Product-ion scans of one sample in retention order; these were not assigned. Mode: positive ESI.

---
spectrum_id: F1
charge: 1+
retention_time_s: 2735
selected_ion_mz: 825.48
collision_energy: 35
m_z: [533.23]
relInt: [1000]

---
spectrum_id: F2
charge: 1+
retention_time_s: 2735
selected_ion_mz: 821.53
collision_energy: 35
m_z: [453.36, 497.46, 525.19, 527.52, 541.19, 553.44, 555.31, 575.11, 591.28, 592.41, 593.88, 603.39, 646.85, 655.55, 660.46, 666.85, 668.07, 682.27, 697.22, 717.81, 726.18, 739.05, 747.41, 780.59, 791.29, 798.99, 803.51, 812.85]
relInt: [151, 187, 188, 199, 185, 714, 286, 207, 178, 173, 134, 260, 336, 135, 340, 162, 470, 792, 211, 164, 270, 428, 241, 206, 301, 178, 582, 1000]

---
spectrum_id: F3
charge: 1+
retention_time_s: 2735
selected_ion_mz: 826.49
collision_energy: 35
m_z: [533.23, 534.21]
relInt: [1000, 317]

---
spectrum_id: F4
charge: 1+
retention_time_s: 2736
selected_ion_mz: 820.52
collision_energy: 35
m_z: [510.05, 515.92, 524.46, 525.36, 526.36, 535.44, 538.24, 539.36, 553.46, 556.49, 563.60, 568.99, 593.66, 611.20, 640.28, 641.58, 655.70, 656.96, 658.80, 664.63, 668.41, 690.83, 756.79, 761.91, 779.35, 788.22, 797.31, 802.49]
relInt: [382, 154, 152, 1000, 581, 358, 133, 545, 334, 281, 142, 226, 177, 148, 193, 195, 149, 218, 336, 245, 302, 382, 192, 650, 356, 741, 262, 647]

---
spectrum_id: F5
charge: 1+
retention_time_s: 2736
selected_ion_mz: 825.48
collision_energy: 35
m_z: [533.22, 534.22]
relInt: [1000, 41]

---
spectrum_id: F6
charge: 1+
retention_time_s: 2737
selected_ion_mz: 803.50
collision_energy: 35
m_z: [333.27, 334.17, 349.33, 491.26, 492.22, 493.29, 520.26, 551.24, 552.24, 553.31, 623.26, 641.18, 732.47, 733.40]
relInt: [246, 213, 54, 568, 1000, 443, 67, 247, 432, 285, 146, 303, 58, 87]

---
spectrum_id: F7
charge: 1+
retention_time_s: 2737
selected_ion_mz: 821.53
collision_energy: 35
m_z: [379.28, 421.19, 438.51, 443.14, 500.41, 547.66, 553.96, 607.44, 610.18, 648.30, 658.50, 663.12, 668.59, 669.26, 682.33, 690.73, 693.52, 701.82, 717.23, 726.52, 732.83, 733.48, 739.02, 747.05, 757.41, 798.82, 804.38, 813.09]
relInt: [241, 210, 200, 239, 184, 699, 807, 367, 202, 294, 194, 458, 330, 186, 1000, 396, 399, 346, 267, 219, 311, 259, 262, 312, 227, 190, 244, 804]

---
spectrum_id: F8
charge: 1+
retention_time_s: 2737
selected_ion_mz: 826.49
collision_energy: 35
m_z: [533.23, 534.23]
relInt: [1000, 239]

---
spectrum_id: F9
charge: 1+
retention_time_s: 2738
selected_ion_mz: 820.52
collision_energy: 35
m_z: [349.16, 361.47, 363.23, 492.32, 494.48, 526.35, 542.17, 552.42, 553.29, 567.85, 635.32, 640.44, 652.09, 668.14, 671.42, 674.18, 680.61, 682.43, 689.57, 708.77, 731.14, 733.43, 744.78, 745.94, 779.85, 788.15, 798.37, 802.58]
relInt: [205, 323, 260, 216, 209, 510, 248, 318, 556, 214, 332, 453, 209, 540, 338, 494, 277, 792, 1000, 282, 249, 218, 304, 248, 213, 495, 344, 291]

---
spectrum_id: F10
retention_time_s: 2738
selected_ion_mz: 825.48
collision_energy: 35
m_z: [533.27, 534.35]
relInt: [1000, 36]

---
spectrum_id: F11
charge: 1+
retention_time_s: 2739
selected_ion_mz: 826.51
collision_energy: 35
m_z: [533.20, 534.22]
relInt: [1000, 260]

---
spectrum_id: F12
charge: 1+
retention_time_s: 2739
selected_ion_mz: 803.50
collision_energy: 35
m_z: [275.19, 293.15, 333.15, 334.19, 335.42, 349.18, 482.73, 491.35, 492.25, 493.23, 509.22, 519.14, 520.19, 523.36, 524.42, 551.22, 552.32, 553.39, 623.34, 639.73, 640.72, 641.37, 672.81, 721.04, 732.43, 733.47, 785.05]
relInt: [48, 53, 342, 348, 100, 38, 55, 905, 1000, 740, 34, 49, 55, 50, 38, 330, 540, 341, 243, 47, 51, 245, 70, 36, 87, 84, 59]

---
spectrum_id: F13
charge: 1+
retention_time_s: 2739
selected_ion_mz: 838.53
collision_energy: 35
m_z: [331.09, 437.27, 514.50, 525.46, 532.34, 546.27, 564.08, 806.41]
relInt: [39, 48, 71, 33, 80, 54, 49, 1000]

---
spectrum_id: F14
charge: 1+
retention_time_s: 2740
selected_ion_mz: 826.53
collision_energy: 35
m_z: [533.32, 534.28]
relInt: [1000, 265]

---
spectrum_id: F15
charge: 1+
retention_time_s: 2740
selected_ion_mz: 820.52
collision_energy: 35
m_z: [349.34, 355.62, 374.24, 464.24, 487.79, 494.31, 505.30, 526.04, 535.30, 536.37, 550.25, 625.34, 635.78, 637.32, 669.78, 676.98, 680.30, 723.01, 736.98, 748.24, 761.44, 766.45, 771.47, 787.47, 788.63, 802.46, 804.50, 811.49]
relInt: [265, 390, 193, 247, 234, 531, 319, 364, 512, 329, 212, 243, 222, 306, 469, 340, 190, 262, 747, 322, 352, 175, 177, 708, 559, 1000, 199, 220]

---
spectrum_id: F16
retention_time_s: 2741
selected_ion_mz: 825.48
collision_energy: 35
m_z: [533.26]
relInt: [1000]

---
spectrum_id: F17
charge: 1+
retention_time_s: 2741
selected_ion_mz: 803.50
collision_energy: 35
m_z: [274.87, 333.15, 334.23, 335.15, 349.27, 491.24, 492.20, 493.24, 519.42, 520.28, 521.40, 524.46, 551.18, 552.25, 553.24, 620.97, 623.41, 640.88, 641.51, 659.36, 705.59, 732.68, 733.43, 737.68, 767.38, 771.24, 784.65, 785.55]
relInt: [79, 380, 240, 96, 101, 666, 896, 1000, 69, 122, 42, 62, 162, 412, 404, 61, 185, 69, 372, 72, 42, 51, 130, 52, 81, 53, 47, 100]

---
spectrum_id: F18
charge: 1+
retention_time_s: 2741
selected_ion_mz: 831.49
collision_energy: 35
m_z: [363.31, 491.34, 505.20, 506.18, 533.25, 537.29, 538.33, 539.29, 567.19, 581.33, 669.51]
relInt: [37, 130, 1000, 41, 341, 36, 49, 232, 424, 62, 38]

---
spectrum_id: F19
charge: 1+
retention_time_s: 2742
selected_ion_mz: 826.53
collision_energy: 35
m_z: [533.24, 534.23]
relInt: [1000, 282]

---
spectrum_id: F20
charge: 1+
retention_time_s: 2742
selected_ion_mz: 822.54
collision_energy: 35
m_z: [331.23, 421.26, 449.38, 495.17, 531.42, 533.36, 539.15, 541.31, 551.44, 553.41, 554.02, 584.47, 600.76, 614.83, 661.01, 668.33, 669.09, 670.38, 682.83, 691.23, 718.67, 725.82, 739.26, 753.58, 769.76, 778.46, 804.68, 813.26]
relInt: [326, 290, 165, 252, 172, 173, 213, 207, 166, 773, 181, 284, 165, 223, 257, 380, 221, 176, 670, 431, 170, 238, 708, 172, 243, 393, 942, 1000]

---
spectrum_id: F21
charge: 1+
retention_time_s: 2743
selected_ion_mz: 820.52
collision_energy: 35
m_z: [261.34, 309.88, 439.00, 492.94, 509.54, 512.40, 513.37, 536.34, 542.04, 553.32, 554.56, 556.16, 564.46, 568.45, 569.18, 603.37, 611.42, 660.29, 682.01, 707.34, 723.62, 733.46, 735.19, 745.05, 761.36, 802.35, 803.59, 806.89]
relInt: [161, 295, 162, 180, 207, 153, 236, 173, 323, 298, 268, 298, 153, 275, 301, 181, 177, 202, 190, 212, 161, 407, 187, 225, 151, 1000, 192, 320]

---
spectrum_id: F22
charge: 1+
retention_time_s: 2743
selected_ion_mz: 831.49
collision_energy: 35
m_z: [491.21, 505.18, 506.17, 533.26, 539.26, 567.21, 581.22, 669.45]
relInt: [73, 1000, 42, 376, 273, 579, 48, 42]

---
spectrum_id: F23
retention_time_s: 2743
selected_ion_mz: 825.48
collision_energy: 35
m_z: [533.21, 534.22]
relInt: [1000, 39]

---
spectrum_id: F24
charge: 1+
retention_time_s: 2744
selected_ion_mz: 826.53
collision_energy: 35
m_z: [533.27, 534.24, 535.34]
relInt: [1000, 327, 81]

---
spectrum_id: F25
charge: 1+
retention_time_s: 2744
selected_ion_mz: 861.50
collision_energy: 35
m_z: [453.24, 537.20, 565.23, 777.32]
relInt: [49, 1000, 556, 74]

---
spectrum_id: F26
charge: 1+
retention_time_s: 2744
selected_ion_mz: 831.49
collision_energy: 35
m_z: [349.23, 505.20, 506.23, 533.23, 538.66, 539.29, 567.29, 669.46]
relInt: [37, 1000, 40, 461, 37, 420, 516, 48]

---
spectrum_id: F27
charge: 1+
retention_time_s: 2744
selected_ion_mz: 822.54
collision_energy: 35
m_z: [306.44, 331.08, 397.36, 421.13, 479.20, 480.86, 494.60, 542.23, 553.74, 622.65, 656.38, 659.91, 668.80, 674.24, 677.35, 682.44, 683.90, 693.72, 714.11, 716.85, 739.26, 740.71, 757.41, 766.55, 792.43, 804.48, 805.26, 813.09]
relInt: [114, 150, 80, 267, 95, 110, 96, 97, 1000, 187, 152, 136, 124, 96, 173, 232, 120, 210, 92, 93, 744, 140, 119, 167, 159, 458, 161, 396]

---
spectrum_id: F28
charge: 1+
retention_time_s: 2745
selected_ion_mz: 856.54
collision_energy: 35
m_z: [349.23, 353.26, 471.33, 595.26, 613.19, 627.29, 645.08, 659.34]
relInt: [34, 32, 66, 1000, 205, 827, 144, 238]

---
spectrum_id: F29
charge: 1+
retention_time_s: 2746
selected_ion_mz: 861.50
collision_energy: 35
m_z: [453.15, 481.22, 537.22, 538.27, 565.25, 699.42, 777.42]
relInt: [52, 30, 1000, 37, 585, 31, 96]

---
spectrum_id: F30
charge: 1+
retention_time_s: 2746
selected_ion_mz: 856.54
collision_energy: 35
m_z: [349.15, 353.27, 471.25, 595.24, 613.18, 627.24, 644.61, 645.40, 659.40]
relInt: [34, 45, 65, 1000, 289, 918, 36, 111, 249]

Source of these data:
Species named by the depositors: Arabidopsis thaliana
MS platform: LTQ-FT (Thermo Fisher Scientific)
Sample: isolate: KDRI2022_SE20_AT0001; organism: Arabidopsis thaliana; tissue: leaf; genotype: wild-type
Data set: Arabidopsis thaliana leaf metabolite analysis for a software test
